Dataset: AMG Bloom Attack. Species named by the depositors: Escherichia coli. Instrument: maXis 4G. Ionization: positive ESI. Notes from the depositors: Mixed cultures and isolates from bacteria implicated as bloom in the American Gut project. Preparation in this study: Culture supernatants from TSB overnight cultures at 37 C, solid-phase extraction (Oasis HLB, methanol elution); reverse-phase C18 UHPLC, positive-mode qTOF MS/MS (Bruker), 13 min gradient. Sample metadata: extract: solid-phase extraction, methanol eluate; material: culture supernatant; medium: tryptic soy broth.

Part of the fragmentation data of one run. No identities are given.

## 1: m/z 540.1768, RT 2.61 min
86.0752  20;
141.0683  8;
155.0812  12;
183.1053  16;
200.0909  66;
211.0910  8;
215.0870  100;
216.0901  10;
228.0794  15;
308.1221  8

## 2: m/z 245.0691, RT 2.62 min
98.0359  11;
120.0513  55;
121.0552  2;
137.0363  2;
153.0306  7;
154.0359  36;
172.0704  5;
217.0801  10;
245.0690  100

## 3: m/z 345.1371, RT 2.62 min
86.0751  24;
110.0441  100;
116.0418  27;
138.0327  7;
166.0207  7;
178.0906  32;
223.1015  56;
229.0990  66;
251.0896  86;
252.0920  9

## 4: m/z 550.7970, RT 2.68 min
136.0764  30;
155.0829  20;
183.1514  10;
213.0893  11;
217.1354  15;
230.1159  100;
231.1188  11;
235.1462  17;
337.2274  15;
365.2222  21

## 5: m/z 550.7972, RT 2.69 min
136.0768  24;
155.0828  17;
213.0888  9;
217.1359  13;
230.1162  100;
231.1185  9;
235.1463  17;
245.1315  8;
337.2266  14;
365.2215  18

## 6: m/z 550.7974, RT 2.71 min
136.0768  26;
155.0832  17;
213.0898  10;
217.1363  13;
230.1160  100;
231.1194  11;
235.1462  15;
245.1311  9;
337.2273  13;
365.2221  19

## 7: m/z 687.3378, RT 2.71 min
120.0822  11;
167.0842  10;
185.0944  11;
189.0888  10;
212.1066  15;
217.0841  16;
218.0934  10;
229.1570  100;
440.2566  26;
685.3721  47

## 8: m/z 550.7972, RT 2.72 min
136.0766  30;
155.0827  18;
183.1511  11;
213.0891  9;
217.1360  14;
230.1161  100;
231.1193  12;
235.1468  18;
337.2278  16;
365.2214  18

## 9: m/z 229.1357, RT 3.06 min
91.0554  3;
108.0452  62;
120.0460  6;
125.0721  4;
138.0845  8;
148.0775  69;
149.0789  4;
181.0995  15;
211.1210  5;
229.1368  100

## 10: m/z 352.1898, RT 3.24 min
116.0738  5;
123.0565  11;
179.1192  53;
180.1217  6;
207.1158  6;
235.1108  100;
236.1132  14;
352.1914  35

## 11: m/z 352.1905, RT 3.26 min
116.0724  9;
123.0567  7;
161.1094  9;
179.0932  4;
179.1188  46;
235.1090  100;
236.1155  15;
238.0642  5;
350.2085  5;
352.1909  38

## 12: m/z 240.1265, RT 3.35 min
96.0431  5;
152.1088  23;
198.1139  100;
199.1179  12

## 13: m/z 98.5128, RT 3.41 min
77.9993  13;
87.0054  100;
90.9470  9;
95.0027  10;
96.0108  82

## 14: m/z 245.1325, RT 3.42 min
98.0575  21;
120.0813  100;
153.0649  19;
154.0715  75;
169.1370  16;
170.0978  17;
199.0507  17;
226.0980  15;
229.1548  18;
243.1492  15

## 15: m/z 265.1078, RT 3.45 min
84.0862  10;
103.0580  9;
141.1065  10;
164.0807  10;
204.8959  8;
208.0089  8;
210.1115  22;
229.0581  8;
241.1266  10;
265.1045  100

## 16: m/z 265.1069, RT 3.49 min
136.1170  9;
141.0985  9;
147.0984  8;
169.9985  8;
175.0258  9;
194.0874  12;
210.1197  10;
241.1266  8;
243.0341  7;
265.1078  100

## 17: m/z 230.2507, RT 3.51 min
86.0960  20;
120.0837  10;
125.0704  24;
148.0764  11;
181.0996  49;
182.1094  13;
183.1197  11;
212.2352  9;
228.2284  10;
230.2526  100

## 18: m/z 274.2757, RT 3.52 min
87.1042  3;
95.0882  3;
106.0791  4;
118.0633  3;
150.0611  6;
219.1124  3;
228.1396  24;
251.1372  3;
256.2600  4;
274.2786  100

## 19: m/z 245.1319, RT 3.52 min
120.0820  40;
132.0679  11;
145.0789  32;
154.0721  12;
159.0883  19;
217.1353  13;
224.1284  15;
233.1296  16;
242.1370  32;
245.1289  100

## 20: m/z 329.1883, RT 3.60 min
117.0764  7;
148.0771  91;
149.0804  11;
169.1392  6;
182.1019  9;
185.1689  27;
208.1007  100;
268.1646  6;
323.0527  8;
329.1902  100

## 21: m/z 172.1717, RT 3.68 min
97.1021  8;
121.0039  10;
130.0119  28;
132.0026  12;
139.0144  21;
149.0110  9;
150.0133  18;
151.0263  10;
165.0752  9;
172.1717  100

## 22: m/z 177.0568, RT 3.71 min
118.9678  11;
121.0237  10;
121.0896  9;
122.0870  17;
135.0893  8;
136.9355  9;
147.8870  9;
149.0243  100;
173.0249  17;
173.0842  14

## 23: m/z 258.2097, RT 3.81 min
86.0976  88;
87.0737  6;
87.0976  7;
111.0422  5;
120.0842  7;
127.1131  18;
132.1027  100;
133.1060  7;
181.1258  11;
212.2031  6

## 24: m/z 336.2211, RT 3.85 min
81.0703  16;
119.0465  20;
123.0470  10;
136.0753  90;
143.1217  11;
147.0474  11;
155.1432  12;
165.0569  34;
182.0834  100;
183.0847  10

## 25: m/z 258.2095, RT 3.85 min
86.0970  70;
127.1113  11;
132.1022  100;
133.1059  6;
136.0752  7;
154.0594  5;
212.2072  14;
221.1261  7;
240.1244  5;
243.1364  6

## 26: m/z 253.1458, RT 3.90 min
83.0512  17;
109.0666  12;
111.0827  11;
123.0850  12;
140.0699  11;
166.1019  12;
189.0074  11;
225.1497  100;
243.1143  11;
253.1485  91

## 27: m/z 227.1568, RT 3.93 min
101.9511  3;
119.0892  4;
121.0773  11;
138.1200  2;
139.0884  6;
148.9643  2;
160.1033  2;
181.0982  6;
211.1153  4;
227.1575  100

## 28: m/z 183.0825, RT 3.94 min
95.0206  10;
105.0353  81;
131.9744  10;
141.9605  11;
158.9743  9;
159.9705  18;
164.0924  11;
180.0271  9;
181.0667  10;
183.0826  100

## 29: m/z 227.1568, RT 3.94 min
80.0427  4;
121.0739  10;
125.0701  4;
125.0954  6;
139.0863  16;
157.1046  5;
197.1054  5;
197.1393  5;
211.1184  8;
227.1568  100

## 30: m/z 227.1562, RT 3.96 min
91.0506  7;
121.0753  25;
142.0795  8;
153.0952  7;
154.0817  7;
163.9981  7;
181.1063  8;
203.1435  9;
212.1325  13;
227.1575  100

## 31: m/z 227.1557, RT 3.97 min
86.0601  11;
90.9771  11;
109.1049  16;
139.0851  14;
163.9408  13;
167.0694  11;
181.9493  12;
183.0397  12;
224.1234  15;
227.1573  100

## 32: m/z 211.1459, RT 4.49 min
86.0967  15;
98.0586  11;
143.9935  5;
154.0778  6;
155.1562  7;
183.1488  9;
184.1536  3;
194.1574  3;
209.1385  3;
211.1467  100

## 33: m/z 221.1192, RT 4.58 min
95.0874  88;
103.0535  95;
120.0793  100;
149.0638  38;
155.9350  29;
193.1264  41;
195.0180  34;
198.0981  62;
209.1132  55;
221.1159  40

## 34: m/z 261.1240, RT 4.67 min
76.0333  39;
107.0470  47;
133.9691  42;
136.0754  100;
147.0486  39;
152.9788  38;
155.0882  61;
178.0164  43;
205.1400  43;
237.0403  43

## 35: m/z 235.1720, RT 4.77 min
136.0808  4;
150.0159  4;
154.9420  4;
169.9978  4;
170.9527  4;
179.0726  4;
179.1064  19;
207.0634  4;
218.1013  3;
235.1716  100

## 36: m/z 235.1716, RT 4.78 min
74.9320  5;
114.0682  7;
120.0798  5;
151.9462  7;
154.0174  6;
179.1091  26;
201.1046  5;
219.1378  9;
232.9332  5;
235.1739  100

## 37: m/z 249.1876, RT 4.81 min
137.0604  6;
138.0626  1;
193.1251  23;
194.1280  2;
249.1879  100

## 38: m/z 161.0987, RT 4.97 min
105.0682  8;
133.9697  9;
141.0726  9;
145.0584  11;
146.0788  11;
161.0973  100

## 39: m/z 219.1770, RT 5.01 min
90.9759  8;
116.0632  15;
130.0508  8;
136.0926  8;
152.8916  9;
173.1135  10;
195.0744  13;
196.0821  10;
203.1507  9;
219.1765  100

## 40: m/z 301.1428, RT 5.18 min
99.9854  10;
133.9734  10;
207.9968  8;
235.1188  9;
236.0926  12;
244.0637  16;
251.0501  10;
281.3057  14;
282.0468  9;
301.1432  100

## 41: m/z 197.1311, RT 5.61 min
98.0580  9;
146.0468  5;
151.9610  5;
154.0738  7;
169.1343  13;
171.1058  6;
172.9770  13;
174.9966  5;
195.1666  5;
197.1309  100

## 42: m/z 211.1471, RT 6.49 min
83.0583  7;
84.0313  8;
85.1040  7;
98.0625  13;
114.0923  13;
154.0755  12;
167.1603  8;
183.1492  22;
185.1712  8;
211.1465  100

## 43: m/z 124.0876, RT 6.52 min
106.0696  15;
116.9653  10;
124.0883  100

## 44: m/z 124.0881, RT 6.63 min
80.0575  11;
83.0601  6;
115.9659  11;
116.9734  8;
124.0886  100

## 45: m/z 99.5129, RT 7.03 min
79.9967  6;
88.0053  25;
97.0107  100

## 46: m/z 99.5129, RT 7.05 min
88.0044  15;
89.0033  14;
97.0101  100;
98.0055  12

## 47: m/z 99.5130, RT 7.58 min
87.8696  19;
87.9910  17;
88.0056  42;
93.0006  13;
97.0100  100;
98.0068  28

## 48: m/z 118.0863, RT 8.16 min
76.9299  7;
94.9457  20;
97.0108  7;
104.9392  6;
112.9583  7;
118.0877  100

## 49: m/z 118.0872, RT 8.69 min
94.9431  95;
106.0181  100;
112.9548  53

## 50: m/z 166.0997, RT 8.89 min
82.9464  8;
124.0689  7;
124.0910  42;
125.0727  11;
125.0888  8;
126.1033  11;
139.1311  7;
148.0876  10;
151.1193  7;
166.0995  100

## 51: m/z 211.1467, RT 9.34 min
86.0968  19;
87.0978  7;
114.0933  6;
123.1031  8;
152.0833  7;
164.0913  12;
167.0935  8;
169.0638  8;
183.1479  18;
211.1453  100

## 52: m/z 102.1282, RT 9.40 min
101.0720  23;
102.0922  15;
102.1288  100

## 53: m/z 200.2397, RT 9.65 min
86.0887  8;
110.0606  7;
128.1449  10;
167.9923  6;
172.0781  11;
183.0551  5;
198.0879  13;
200.2402  100

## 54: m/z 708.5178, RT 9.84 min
327.0813  32;
383.1434  21;
439.2072  53;
440.2089  15;
495.2690  96;
496.2729  32;
551.3354  18;
607.3956  27;
663.4581  100;
664.4633  34

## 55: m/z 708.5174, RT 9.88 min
327.0809  24;
383.1447  15;
439.2077  35;
495.2703  60;
496.2721  19;
551.3331  13;
607.3960  30;
608.3994  12;
663.4599  100;
664.4631  44

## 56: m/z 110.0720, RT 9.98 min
96.0133  11;
110.0698  100

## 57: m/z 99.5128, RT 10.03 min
84.9458  5;
87.0051  7;
88.0053  28;
97.0101  100;
98.0093  20

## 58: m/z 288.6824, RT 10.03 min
86.1000  27;
95.0538  14;
110.0719  100;
116.0729  50;
167.8854  13;
178.1316  41;
223.1573  15;
230.8940  16;
251.1570  49;
281.9072  19

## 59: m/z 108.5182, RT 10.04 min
78.0015  16;
87.0043  86;
95.0127  16;
96.0106  100;
97.0107  25;
100.0130  7;
101.0102  8;
104.9911  7;
105.0162  17;
106.0158  27

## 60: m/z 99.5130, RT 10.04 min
78.9997  8;
83.9974  7;
87.0050  6;
88.0045  27;
96.0100  7;
97.0101  100;
98.0072  5
